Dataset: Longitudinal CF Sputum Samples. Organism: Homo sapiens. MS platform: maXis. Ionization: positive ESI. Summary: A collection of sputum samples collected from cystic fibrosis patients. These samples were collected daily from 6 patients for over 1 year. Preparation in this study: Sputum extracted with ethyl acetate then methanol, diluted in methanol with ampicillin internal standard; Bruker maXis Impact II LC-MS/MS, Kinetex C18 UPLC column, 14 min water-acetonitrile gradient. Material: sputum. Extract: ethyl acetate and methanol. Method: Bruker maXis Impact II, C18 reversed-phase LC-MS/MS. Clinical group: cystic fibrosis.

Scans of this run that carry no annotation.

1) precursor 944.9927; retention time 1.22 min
strong (>30%): 175.0321 187.0638 195.0004 354.0609 701.8026 725.9011 754.2623 766.3224 774.8262 827.9385

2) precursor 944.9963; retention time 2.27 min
strong (>30%): 89.1063 175.0384 333.1306 618.7825 660.7043 945.0063
medium (5-30%): 132.9857 341.0866 588.8612 602.9026 700.7110 728.2197 787.7902 835.3278

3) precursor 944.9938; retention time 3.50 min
strong (>30%): 605.9051 925.3882 944.9993
medium (5-30%): 234.0973 648.7894 648.9358 662.5524 666.9008 711.3300 741.3470 794.6147 803.1992 832.9879 836.9882

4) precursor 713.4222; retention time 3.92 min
strong (>30%): 216.1228 298.2007 499.3085 713.4242
medium (5-30%): 123.1161 166.1561 217.1233 299.2011 324.2142 459.2640 501.3146 591.2526
weak (<5%): 124.1241 167.1581 176.0889 197.0778 218.1244 237.0940 285.1793 331.9282 352.9781 406.2852 500.3080 500.3424 529.1728 543.2065 565.9951 598.4852

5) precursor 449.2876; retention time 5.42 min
strong (>30%): 225.1485
medium (5-30%): 98.0688 144.1022 159.0681 177.0643 194.1444 197.0406 209.0923 221.1153 225.1154 225.2008 226.1480 227.1550 251.1145 282.9422 284.9551 288.1226 299.0858 354.9727 447.1040

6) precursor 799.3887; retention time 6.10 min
strong (>30%): 437.1933
medium (5-30%): 184.0732 264.2662 358.1296 383.1994 438.1948 453.1658 542.2666
weak (<5%): 86.0941 102.0478 137.0575 137.1280 143.1210 253.1088 312.1776 381.1942 385.1889 401.2007 408.2029 410.2260 453.2726 514.5880 581.3311 605.5648 656.5635 670.8903 735.3807 779.3392

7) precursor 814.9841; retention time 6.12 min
strong (>30%): 184.0728 366.1386 437.1935
medium (5-30%): 123.0792 157.0862 185.0768 208.0016 256.0838 274.0984 292.1109 338.2760 397.1852 399.1961 401.1748 401.2158 415.2089 438.1961 453.1666 609.0166 629.5522 631.5596 632.5554 633.5721 652.9176 719.0906 769.4469 812.5397 812.6328

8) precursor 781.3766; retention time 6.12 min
strong (>30%): 184.0736 437.1926
medium (5-30%): 136.0750 145.0959 361.2777 367.1899 390.3087 438.1982 453.1667 641.5889
weak (<5%): 168.0522 185.0859 265.2712 279.0454 298.1079 326.1271 337.2668 343.1504 368.2701 369.1352 387.2845 415.2126 420.3207 439.1872 440.1945 545.2905 637.5618 652.9205

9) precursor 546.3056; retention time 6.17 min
strong (>30%): 119.0864 135.0790
medium (5-30%): 86.0971 99.0473 107.0849 120.0897 129.0544 130.0570 132.1039 133.0622 135.1123 136.0793 139.1090 142.9997 147.0640 157.1004 184.0708 185.0112 203.0180 233.0782 277.0724 281.1374 282.1561 319.0059 321.0980 337.0881 367.1455 437.1942

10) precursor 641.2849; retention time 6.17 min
strong (>30%): 233.0779 300.1112 367.1465 367.6550 434.1808 434.6884 437.1915
medium (5-30%): 112.0544 120.0904 123.0392 129.0965 166.0423 173.7849 203.1022 204.0850 210.1573 213.0742 227.0798 242.0846 253.1221 301.1223 359.1597 408.2090 435.1901 438.2053 476.2169 501.2600 628.2617

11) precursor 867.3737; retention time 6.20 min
strong (>30%): 437.1924 453.1607 605.5408
medium (5-30%): 110.0723 187.1086 207.9976 293.1116 379.1732 415.2105 416.2140 417.2727 438.1994 453.2108 453.2469 454.1736 455.1731 455.2264 457.1942 496.7750 520.5104 521.5064 522.5143 540.5422 603.5364 604.5263 606.5552 749.9143 770.3737

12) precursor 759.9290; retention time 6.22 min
strong (>30%): 184.0728 204.0831 274.0939 339.2879 366.1405 520.5091
medium (5-30%): 138.0522 168.0648 256.0863 264.2661 275.0967 292.1030 337.2681 340.2906 367.1425 368.1404 415.2039 437.1839 438.1903 470.2909 502.5044 521.5054 577.5172 617.5823 619.5941 657.2466 658.2382 752.8923

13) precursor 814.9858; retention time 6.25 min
strong (>30%): 184.0732 366.1389
medium (5-30%): 185.0789 204.0844 207.9948 274.0909 339.2845 367.1324 368.1431 397.1826 399.1996 403.2000 437.1869 438.1969 457.2057 616.3362 627.5450 630.5641 630.6198 631.5579 631.6149 633.5783 648.6511 655.3591 671.6096 811.5965 812.5437 812.6506

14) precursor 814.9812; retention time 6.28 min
strong (>30%): 184.0726 366.1375
medium (5-30%): 204.0868 207.9981 274.0921 379.1895 399.2058 437.1910 453.1661 455.2001 627.5306 629.5494 630.5537 630.6067 657.2216 671.6271 811.6042 811.6730 812.5435 812.6570
weak (<5%): 138.0573 256.0738 292.1016 339.2822 607.3479 628.5407 631.6406 634.5806

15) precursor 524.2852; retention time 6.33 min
strong (>30%): 184.0718 339.2897 481.2256
medium (5-30%): 123.1201 127.0759 139.0716 161.1291 164.0080 185.0737 235.1300 239.0891 307.2269 307.2726 322.1080 337.1676 337.2675 340.2990 354.3008 361.2679 362.2763 365.0595 393.1993 419.2649 435.2649 435.2901 483.2430 509.3042 521.2796

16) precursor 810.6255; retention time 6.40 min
strong (>30%): 184.0721
medium (5-30%): 207.9985 337.2745 339.2864 437.1996 627.5292
weak (<5%): 105.0723 107.0888 138.0562 185.0728 216.1251 242.1382 264.2662 267.1186 274.0920 275.1027 341.3031 366.1455 376.2799 395.2024 428.7437 438.1904 474.3646 571.2863 605.5528 625.8752 629.5383 629.5696

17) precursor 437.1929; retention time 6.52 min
strong (>30%): 437.1892
medium (5-30%): 126.0571 135.0871 136.9327 158.9924 159.0615 172.9536 184.0380 195.1019 205.0072 215.0654 215.1422 229.9703 253.1382 266.1088 279.9874 287.1726 303.1316 304.1171 304.6998 324.2135 343.1960 364.1544 402.1736
weak (<5%): 384.1587

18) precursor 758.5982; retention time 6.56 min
strong (>30%): 184.0729
medium (5-30%): 138.0554 168.0642 186.0770 204.0862 264.2675 274.0917 337.2734 339.2899 366.1366 520.5115 613.5490
weak (<5%): 139.0584 185.0766 205.0893 238.0686 256.0790 275.1059 292.1106 313.2727 341.1626 367.1349 502.4959 503.5042 504.5426 521.5132 617.5737 682.5736

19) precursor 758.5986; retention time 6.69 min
strong (>30%): 184.0731
medium (5-30%): 138.0549 204.0878 264.2654 274.0901 292.1014 339.2889 340.2950 366.1343 520.5073 521.5100
weak (<5%): 121.0291 168.0674 185.0759 186.0734 197.0465 213.1561 238.0731 252.2673 265.2682 275.0966 337.2758 341.1569 363.2863 437.1906 502.4921 575.4993 615.5734

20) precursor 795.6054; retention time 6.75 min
strong (>30%): 184.0732
medium (5-30%): 185.0807 605.5546 606.5539 607.5587 608.5570
weak (<5%): 86.0959 124.9967 146.9831 150.0957 184.0351 247.2455 265.2477 266.2598 268.2778 340.2892 342.3087 353.2957 361.2787 653.5366 795.6121

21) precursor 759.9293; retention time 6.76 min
strong (>30%): 184.0732 274.0891 366.1398
medium (5-30%): 138.0530 168.0655 185.0787 186.0763 204.0866 264.2669 275.0935 292.1006 337.2705 339.2886 340.2924 392.2964 502.4959 503.4873 520.5074 521.5116 577.5121 617.5862 619.5998 657.2341 682.5583
weak (<5%): 98.9831 126.0562 420.3180 618.5955

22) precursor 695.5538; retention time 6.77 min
strong (>30%): 312.2893 695.5562
medium (5-30%): 135.1185 184.0745 184.1685 185.0742 202.1055 242.1680 302.1971 303.1922 313.2934 337.2720 339.2851 394.3686 495.3308 514.4556 551.5015 555.4285 595.4583 596.4749 638.4500
weak (<5%): 225.1500 242.0003 323.1742 327.1944 338.3012 442.6853 552.5016

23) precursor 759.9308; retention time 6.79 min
strong (>30%): 184.0728 274.0914
medium (5-30%): 138.0556 168.0658 185.0755 204.0845 292.1005 339.2900 366.1398 420.3279 520.5056 577.5147 619.5970 657.2387
weak (<5%): 123.0416 167.0346 215.0518 264.2656 275.0898 313.2773 338.2791 340.2914 367.1425 421.3276 521.5088 538.5151 578.5374 617.5735

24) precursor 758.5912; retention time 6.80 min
strong (>30%): 184.0732
medium (5-30%): 138.0538 168.0665 204.0858 264.2693 274.0902 337.2702 339.2858 366.1398 520.5063
weak (<5%): 167.0336 179.0305 185.0770 186.0801 197.0434 256.0835 335.3317 340.2908 502.4981 521.5081 577.5248 683.5652

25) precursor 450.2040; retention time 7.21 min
strong (>30%): 119.0841 135.0798
medium (5-30%): 97.0296 107.0848 108.0876 113.0583 117.0112 117.0752 119.1126 120.0881 122.1091 125.0986 149.0951 161.0134 165.0272 170.9951 184.9418 219.2095 241.9683 262.1661 265.2666 279.1179 280.3050 309.2018 317.2568 337.1024 349.2309 356.2492

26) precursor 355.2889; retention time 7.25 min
strong (>30%): 116.1063 123.1170 255.2309 312.2872 316.2115
medium (5-30%): 84.0822 102.0910 142.1273 184.0730 198.1870 256.2341 257.2361 313.2930 314.3013 317.2147 338.2987 355.2862
weak (<5%): 81.0718 95.0854 96.0850 97.0979 109.0997 117.0748 117.1074 121.0654 185.0786 231.0783 298.2018

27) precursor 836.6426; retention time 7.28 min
strong (>30%): 184.0736 361.2755
medium (5-30%): 109.1033 163.1082 199.1480 362.2739 446.3341 575.4929 576.5051 577.5173 578.5233 580.5357 653.5449 654.5541 655.5640 656.5521 695.6193 834.5154
weak (<5%): 151.1159 156.0512 207.9983 474.3640 625.5443 633.8535 636.3789 649.5070 716.1604 834.6459

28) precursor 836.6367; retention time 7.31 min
strong (>30%): 184.0718
medium (5-30%): 339.2859 361.2748 362.2819 363.2867 575.5074 577.5125 653.5558 655.5588 696.6421
weak (<5%): 105.0674 111.0878 146.9833 155.0131 185.0728 364.3026 365.3025 385.2646 387.2906 389.3078 500.3780 576.5147 578.5124 605.5530 652.6109 695.6309 826.1138 834.5206

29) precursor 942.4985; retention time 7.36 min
strong (>30%): 366.1394
medium (5-30%): 168.0686 184.0708 204.0868 251.1261 274.0914 275.0874 292.1009 293.1087 339.2918 455.2258 501.7148 520.5027 521.5123 569.2261 600.5626 602.5825 604.6078 622.5623 656.8397 657.2443 658.2414 728.5118 801.0728 804.9837 844.6188 922.0008 940.8661

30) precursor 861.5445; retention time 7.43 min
strong (>30%): 184.0748 264.2678 601.5173 602.5200 603.5344
medium (5-30%): 123.0399 136.0750 185.0753 265.2530 283.0148 283.2805 313.2823 339.2897 341.2868 389.3123 490.5103 502.4991 520.5060 521.5201 522.5109 541.5462 599.5214 604.5325 605.5422 721.6436 794.6219 844.6254 858.7441

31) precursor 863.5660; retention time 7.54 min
strong (>30%): 184.0741 601.5160 603.5331 604.5316 605.5453
medium (5-30%): 136.0756 216.1235 264.2743 265.2529 341.3031 417.3001 474.3724 490.5012 502.5059 520.5098 521.5085 602.5248 606.5591 721.6487 844.6259 861.4719
weak (<5%): 97.1109 107.0796 129.1062 242.1984 361.2722 722.6439 846.5956

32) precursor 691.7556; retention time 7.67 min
strong (>30%): 184.0719 691.7568
medium (5-30%): 113.0613 123.1195 129.1047 157.0854 175.1123 177.0901 181.0829 200.1380 201.1277 224.1557 268.2292 285.1519 299.2224 320.1747 328.2981 331.1684 343.2107 348.0908 443.2654 451.3719 478.4953 551.4968 552.4984 564.3253 643.4340 665.6548

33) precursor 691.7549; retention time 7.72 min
strong (>30%): 184.0735
medium (5-30%): 99.0426 185.0790 312.1505 325.2943 351.1770 367.1316 382.2718 387.2065 397.3256 403.2865 467.3637 472.2679 551.5026 552.5552 640.8541 642.3402 642.4138 686.1013
weak (<5%): 123.0802 197.0698 243.0339 325.1614 353.1771 489.1649 540.3438 550.4768 594.3320

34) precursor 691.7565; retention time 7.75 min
strong (>30%): 184.0719
medium (5-30%): 86.0946 123.0432 138.9388 168.1106 200.1366 220.1822 240.1543 271.2269 335.0727 339.2795 344.6969 379.2311 390.2128 401.1706 409.2562 542.3376 551.5005 552.5224 592.4262 619.3860 689.4096
weak (<5%): 103.1171 332.1816 456.3336 549.4914 619.9114 652.4189

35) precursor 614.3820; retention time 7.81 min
strong (>30%): 138.0553 168.0664 186.0741 204.0864 264.2696 366.1371 520.5057
medium (5-30%): 112.1168 133.0856 139.0490 140.0597 144.0662 169.0688 177.1086 181.0831 225.0661 265.2754 269.1178 315.1299 326.1553 415.2480 491.5114 502.4984 503.4909 504.5076 511.1407 521.5060 522.5084

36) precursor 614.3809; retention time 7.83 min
strong (>30%): 138.0546 168.0650 186.0746 204.0877 264.2661 415.2572 520.5086 521.5070
medium (5-30%): 133.0851 140.0724 177.1109 187.0820 195.1217 252.2673 265.2733 282.2806 283.1681 348.1285 354.1735 366.1376 372.2385 374.2151 416.2536 417.2627 502.4976 503.4820 506.3381 545.0058

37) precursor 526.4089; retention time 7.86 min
strong (>30%): 255.2309 312.2881
medium (5-30%): 102.0916 123.1165 256.2350 313.2953 338.3043 526.4043
weak (<5%): 115.0408 118.0555 123.0789 184.0804 257.2369 272.2645

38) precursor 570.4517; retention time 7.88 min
strong (>30%): 181.0968 237.1593 329.1487
medium (5-30%): 107.0499 133.0879 149.0623 159.0673 219.1720 237.1069 238.1625 255.2335 312.2891 330.1521 385.2089 386.2159 441.2749 442.2794
weak (<5%): 89.0574 97.0674 124.9994 155.0863 163.1254 177.1131 195.1215 287.1112 293.2223 371.2229 429.2532

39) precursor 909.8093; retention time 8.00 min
strong (>30%): 118.0867 184.0726 274.0959 283.0146 337.2539 343.3050 627.5302 628.5362 629.5367 651.5325 653.5590 906.7206 907.7440 909.7997
medium (5-30%): 132.1007 187.1049 218.0965 364.2504 440.4089 505.3503 526.3101 573.2604 622.3683 649.5133 650.5452 667.5103 736.2386 780.3779

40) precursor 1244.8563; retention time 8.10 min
strong (>30%): 758.5652 759.5685
medium (5-30%): 184.0733 760.5840 761.5886
weak (<5%): 366.1331 705.5823 756.5844 762.5956 767.5773 770.6009

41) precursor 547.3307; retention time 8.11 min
strong (>30%): 319.1074 375.1701 431.2336
medium (5-30%): 263.0471 320.1092 376.1737 432.2352 487.2903
weak (<5%): 377.1760 509.2760

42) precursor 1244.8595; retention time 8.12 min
strong (>30%): 758.5684 759.5753
medium (5-30%): 184.0724 760.5772 761.5881
weak (<5%): 366.1414 756.5395 757.5953 762.5991

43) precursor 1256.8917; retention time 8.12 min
strong (>30%): 770.6052 771.6074
medium (5-30%): 184.0720 766.5689 767.5740 768.5872 769.5859 772.6088 773.6177
weak (<5%): 185.0729 628.5336 718.5665 720.5812 758.5676 771.5430 774.6025

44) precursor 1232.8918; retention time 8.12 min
strong (>30%): 366.1385 367.1423 744.5863 745.5906 746.6047 747.6069
medium (5-30%): 168.0651 184.0731 204.0854 368.1425 742.5656 743.5791 748.6121
weak (<5%): 521.5065 522.5148 528.1965 540.5230 603.5331 682.5753 690.2372 691.2537 720.5903 746.5013 749.6099 750.5450 770.6027 808.5804 844.6105

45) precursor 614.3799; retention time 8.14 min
strong (>30%): 138.0544 168.0657 204.0867 264.2688 520.5071
medium (5-30%): 126.0542 139.0612 186.0760 252.2677 265.2701 282.2798 366.1365 502.4933 504.5131 521.5086 522.5182
weak (<5%): 97.0320 109.0313 144.0654 169.0672 205.0971 256.2589 266.2822 368.1480 369.3036 439.2950 490.4985 503.4910

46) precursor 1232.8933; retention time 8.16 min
strong (>30%): 184.0717 366.1385 367.1428 744.5882 745.5894 746.6047 747.6048
medium (5-30%): 138.0518 168.0678 185.0779 204.0868 368.1475 520.5068 682.5507 691.2554 742.5712 743.5718 748.6102
weak (<5%): 186.0820 205.0871 369.1427 522.5132 529.1931 603.5331 744.5115 746.5142 771.6171 792.5821

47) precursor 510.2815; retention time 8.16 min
strong (>30%): 453.2176 510.2821
medium (5-30%): 168.1122 281.2407 320.1201 454.2086
weak (<5%): 95.0430 135.0786 142.0931 162.1131 184.0696 207.0986 249.1468 263.0473 267.1284 283.1093 321.1126 323.0897 340.3427 377.1905 397.1483 397.1705 445.2094 499.1678

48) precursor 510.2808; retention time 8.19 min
strong (>30%): 510.2804
medium (5-30%): 453.2143 454.2181
weak (<5%): 99.0428 125.0005 137.1391 149.1321 153.0511 157.0820 169.1533 195.1387 202.1023 211.0671 251.0852 257.0006 265.1029 312.2470 320.1120 324.2291 332.1836 337.2005 338.2091 339.2173 381.1802 397.1461 455.2159 466.3562 478.3293

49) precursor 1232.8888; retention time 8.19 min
strong (>30%): 184.0726 366.1389 367.1423 744.5886 746.6019
medium (5-30%): 168.0654 204.0874 368.1428 520.5060 742.5726 743.5796 745.5922 747.6005 748.6112 758.5736
weak (<5%): 138.0564 169.0633 521.5138 528.1968 529.1948 538.5403 603.5314 684.5679 746.4860 750.5421 766.5797 782.5598 845.6209

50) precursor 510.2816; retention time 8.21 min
strong (>30%): 453.2133 510.2801
medium (5-30%): 454.2212
weak (<5%): 123.0770 155.0220 164.9823 200.9845 303.1784 321.1141 340.3206 397.1472 455.2163 502.3258

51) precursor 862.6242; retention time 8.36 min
strong (>30%): 184.0737 603.5316
medium (5-30%): 115.1100 185.0757 265.2511 267.2663 341.3187 358.1780 389.3051 390.3042 419.3249 451.3670 520.5031 521.5229 601.5104 602.5198 604.5352 605.5380 610.0028 677.5540 747.6024 844.5925 846.6548 860.6166 862.6240
weak (<5%): 159.0915 164.0156 860.7328
